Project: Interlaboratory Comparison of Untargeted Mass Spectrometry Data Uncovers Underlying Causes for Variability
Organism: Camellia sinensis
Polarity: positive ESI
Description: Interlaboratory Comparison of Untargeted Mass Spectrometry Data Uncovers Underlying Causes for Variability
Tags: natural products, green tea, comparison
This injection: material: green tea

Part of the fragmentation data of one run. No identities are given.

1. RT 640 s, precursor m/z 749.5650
749.5384(100)
748.5870(4)
749.4623(1)
748.5049(1)
749.6583(1)

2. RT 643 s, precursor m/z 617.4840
473.2818(100)
417.2202(54)

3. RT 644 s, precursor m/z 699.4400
699.4152(100)
699.4951(3)
699.3425(1)

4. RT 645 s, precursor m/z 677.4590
473.2821(100)
621.3702(41)
205.1591(36)
474.2851(32)
417.2188(29)
622.3737(17)
149.0967(14)
418.2229(8)
177.1284(7)
475.2870(6)
206.1626(5)
361.1561(4)
623.3752(4)
473.3456(2)

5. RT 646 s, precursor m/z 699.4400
699.4144(100)
699.4951(3)
699.3380(1)
699.5533(1)

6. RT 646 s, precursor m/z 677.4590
473.2818(100)
621.3708(40)
205.1590(36)
474.2852(31)
417.2187(31)
622.3732(18)
149.0966(14)
418.2210(8)
177.1280(8)
206.1627(6)
475.2877(5)
361.1556(5)
623.3768(4)
473.3448(2)

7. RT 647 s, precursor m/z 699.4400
495.2626(100)

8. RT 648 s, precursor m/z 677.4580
473.2816(100)
621.3698(42)
205.1593(36)
474.2845(33)
417.2188(31)
622.3733(18)
149.0971(14)
418.2223(9)
177.1279(8)
361.1559(5)
206.1616(5)
475.2866(5)
623.3754(4)

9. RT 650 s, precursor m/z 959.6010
959.5695(100)
959.6751(2)
959.9884(1)
959.4658(1)

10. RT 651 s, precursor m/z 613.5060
595.4724(100)
335.2587(91)
337.2734(53)
596.4754(50)
261.2211(44)
333.2421(40)
259.2053(33)
521.4356(28)
336.2612(23)
241.1889(16)
539.4418(15)
338.2772(14)
503.3712(13)
597.4774(13)
543.4016(11)
489.3567(11)
135.1177(10)
109.1021(10)
123.1176(10)
149.1325(9)
517.3879(9)
522.4385(9)
121.1008(9)
531.4005(8)
161.1322(8)
243.2100(8)
95.0855(8)
133.0999(8)
529.3888(7)
334.2433(7)
159.1171(7)
263.2365(7)
262.2267(7)
260.2102(6)
147.1186(6)
491.3768(6)

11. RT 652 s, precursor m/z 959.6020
681.3452(100)

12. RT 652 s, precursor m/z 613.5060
595.4716(100)
335.2586(90)
337.2723(55)
596.4772(47)
261.2227(43)
259.2048(37)
333.2424(36)
336.2614(26)
521.4357(26)
539.4457(16)
109.1003(15)
503.3719(14)
597.4753(14)
543.4040(13)
489.3620(13)
338.2784(13)
147.1171(12)
135.1193(11)
133.1015(11)
123.1175(11)
262.2266(11)
95.0861(10)
161.1342(10)
517.3931(9)
522.4381(9)
260.2064(8)
334.2455(8)
81.0699(7)
540.4504(7)
557.4266(7)
241.1973(7)
573.5142(6)
149.1351(6)
503.4221(6)
515.3743(6)
505.3781(6)

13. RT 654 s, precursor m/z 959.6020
959.5696(100)
959.6570(3)
959.4818(1)
959.7115(1)
959.7520(1)

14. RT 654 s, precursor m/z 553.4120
313.1810(100)
314.1841(18)
315.1784(6)
263.1982(6)

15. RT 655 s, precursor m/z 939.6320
939.6017(100)
939.6938(3)
939.5057(1)
938.5893(1)

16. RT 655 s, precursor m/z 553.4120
313.1813(100)
314.1838(19)
315.1802(6)
263.1989(5)

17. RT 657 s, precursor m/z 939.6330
939.6005(100)
939.6911(3)
939.5051(1)
938.5889(1)

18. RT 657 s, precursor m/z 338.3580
256.2635(100)
257.2669(20)
298.3096(2)

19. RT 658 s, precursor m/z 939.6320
939.6008(100)
939.6935(3)
939.5064(1)
938.5864(1)

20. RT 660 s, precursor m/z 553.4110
313.1812(100)
314.1846(18)
315.1805(6)
263.1978(5)
313.2324(3)

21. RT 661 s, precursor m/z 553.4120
313.1815(100)
314.1851(18)
315.1795(6)
263.1988(6)
313.2328(3)

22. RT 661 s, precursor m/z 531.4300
105.0012(100)
345.2097(47)
123.0119(20)
291.1990(16)
273.1884(15)
85.1016(13)
97.1019(13)
111.1173(12)
73.0286(10)
71.0856(10)
346.2123(10)
169.1958(5)
106.9975(5)
83.0859(5)
57.0698(4)
106.0040(4)
347.2075(4)
363.2184(3)
177.0218(3)
292.2017(3)
241.2171(3)
105.0303(2)
69.0696(2)
125.1328(2)
274.1919(2)
167.1800(2)

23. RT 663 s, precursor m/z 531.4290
105.0013(100)
345.2098(46)
123.0120(19)
291.1995(15)
273.1888(14)
111.1175(13)
85.1016(13)
97.1017(13)
71.0857(10)
73.0287(10)
346.2133(10)
169.1961(5)
83.0859(5)
106.9970(5)
57.0697(4)
106.0040(4)
347.2091(4)
69.0701(3)
105.0305(3)
274.1919(3)
241.2170(3)
125.1330(3)
292.2012(3)
177.0222(2)
363.2199(2)
113.1333(2)
159.0116(2)

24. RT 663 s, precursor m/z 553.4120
313.1815(100)
314.1842(18)
315.1802(6)
263.1982(6)
313.2331(4)

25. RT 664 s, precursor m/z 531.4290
105.0012(100)
345.2099(44)
123.0118(19)
273.1886(14)
291.1996(14)
111.1175(13)
85.1014(13)
97.1017(13)
346.2122(10)
71.0858(10)
73.0287(10)
169.1956(5)
83.0858(5)
106.0036(5)
106.9974(4)
57.0697(4)
347.2089(4)
105.0304(3)
292.2018(3)
125.1332(3)
69.0698(3)
274.1916(3)
241.2164(2)
177.0224(2)
363.2208(2)
113.1327(2)

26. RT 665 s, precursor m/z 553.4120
313.1810(100)
314.1844(18)
315.1797(6)
263.1980(5)
313.2331(4)

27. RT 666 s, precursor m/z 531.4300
105.0013(100)
345.2097(45)
123.0118(19)
273.1886(15)
291.1992(13)
85.1017(13)
97.1017(13)
111.1175(12)
346.2131(10)
71.0857(10)
73.0288(9)
169.1955(6)
106.9971(5)
83.0860(5)
106.0037(4)
57.0697(4)
105.0304(3)
347.2097(3)
125.1332(3)
177.0221(3)
292.2015(3)
274.1914(2)
363.2198(2)
241.2165(2)
69.0701(2)

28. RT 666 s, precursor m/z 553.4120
313.1813(100)
314.1842(18)
315.1800(7)
263.1989(6)
313.2334(4)

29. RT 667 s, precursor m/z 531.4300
105.0012(100)
345.2098(45)
123.0119(20)
291.1992(15)
273.1882(14)
111.1176(13)
97.1018(13)
85.1017(12)
346.2125(10)
71.0858(10)
73.0289(10)
169.1953(6)
106.0031(5)
83.0858(5)
106.9976(5)
347.2088(4)
57.0698(4)
292.2028(3)
125.1329(2)
241.2150(2)
274.1925(2)
69.0699(2)
177.0225(2)
363.2205(2)

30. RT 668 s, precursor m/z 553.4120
313.1811(100)
314.1845(18)
315.1796(6)
263.1981(5)
313.2310(3)

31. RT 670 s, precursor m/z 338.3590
321.3155(100)
303.3046(81)
97.1019(48)
83.0861(36)
111.1175(33)
135.1176(32)
149.1332(28)
95.0859(27)
322.3189(27)
109.1018(25)
114.0917(24)
128.1078(22)
304.3083(22)
121.1019(20)
81.0703(19)
163.1486(18)
69.0700(18)
123.1174(17)
100.0763(16)
125.1330(14)
142.1232(14)
125.0968(14)
111.0812(13)
139.1124(13)
156.1387(13)
177.1642(12)
198.1858(11)
170.1548(11)
153.1280(11)
85.1017(11)
184.1704(10)
97.0653(10)
71.0856(10)
212.2020(10)
137.1330(10)
254.2482(10)

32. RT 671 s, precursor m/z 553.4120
313.1806(100)
314.1842(17)
315.1764(7)
263.1982(5)
385.1800(2)

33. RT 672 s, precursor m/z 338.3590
321.3156(100)
303.3052(81)
97.1015(46)
83.0861(40)
111.1171(37)
135.1174(30)
149.1330(29)
95.0859(28)
109.1018(25)
114.0923(24)
322.3182(23)
256.2632(22)
121.1018(22)
304.3086(20)
128.1075(20)
163.1488(19)
69.0699(18)
81.0702(18)
123.1174(17)
156.1380(16)
125.0966(15)
142.1231(14)
125.1323(14)
100.0760(14)
177.1644(14)
170.1548(13)
139.1121(12)
71.0857(11)
97.0652(11)
111.0810(11)
85.1017(10)
212.2010(10)
184.1695(10)
198.1850(10)
137.1327(10)
240.2316(9)

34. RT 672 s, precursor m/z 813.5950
535.2701(100)
536.2740(37)
534.2595(21)

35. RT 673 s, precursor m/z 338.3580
321.3155(100)
303.3047(79)
97.1011(53)
83.0858(41)
256.2635(36)
135.1176(32)
111.1167(29)
114.0918(28)
149.1324(27)
322.3191(26)
109.1017(25)
95.0863(24)
81.0699(22)
128.1082(22)
121.1014(21)
304.3080(20)
163.1487(18)
69.0700(18)
123.1178(18)
142.1238(17)
100.0759(16)
111.0805(16)
125.0972(15)
156.1382(15)
139.1125(15)
125.1329(14)
177.1631(13)
198.1850(12)
71.0858(11)
85.1014(10)
137.1327(10)
240.2314(10)
226.2161(10)
170.1538(10)
184.1694(10)
97.0662(10)

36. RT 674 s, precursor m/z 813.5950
535.2698(100)
536.2744(38)
534.2620(26)

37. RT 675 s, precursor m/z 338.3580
321.3156(100)
303.3039(79)
97.1016(51)
256.2630(37)
83.0859(36)
135.1173(33)
111.1173(31)
149.1329(29)
95.0868(27)
81.0705(25)
114.0918(24)
121.1018(23)
109.1007(22)
304.3088(21)
322.3189(21)
123.1166(19)
69.0699(19)
128.1072(18)
163.1481(18)
100.0761(16)
125.0977(15)
142.1236(14)
125.1336(14)
139.1121(13)
177.1648(13)
111.0809(12)
137.1320(11)
170.1545(10)
282.2794(10)
107.0864(10)
247.2410(10)
71.0857(10)
184.1704(10)
226.2167(10)
212.2015(10)
156.1394(10)

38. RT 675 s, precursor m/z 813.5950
535.2703(100)
536.2743(36)
534.2603(17)

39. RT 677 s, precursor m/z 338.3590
321.3149(100)
303.3043(86)
97.1018(49)
83.0862(42)
135.1178(35)
111.1175(33)
256.2639(32)
95.0865(30)
149.1330(26)
121.1019(24)
322.3192(24)
109.1020(23)
128.1078(23)
304.3077(22)
69.0700(20)
81.0703(20)
123.1174(19)
163.1490(18)
114.0919(17)
111.0810(15)
100.0757(15)
125.0965(15)
142.1228(15)
156.1392(14)
71.0859(13)
125.1339(13)
212.2018(11)
226.2172(11)
184.1689(11)
139.1124(11)
177.1644(11)
198.1866(10)
191.1790(10)
85.1017(10)
137.1327(10)
170.1541(10)

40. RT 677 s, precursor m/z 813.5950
535.2700(100)
536.2714(30)
534.2635(18)
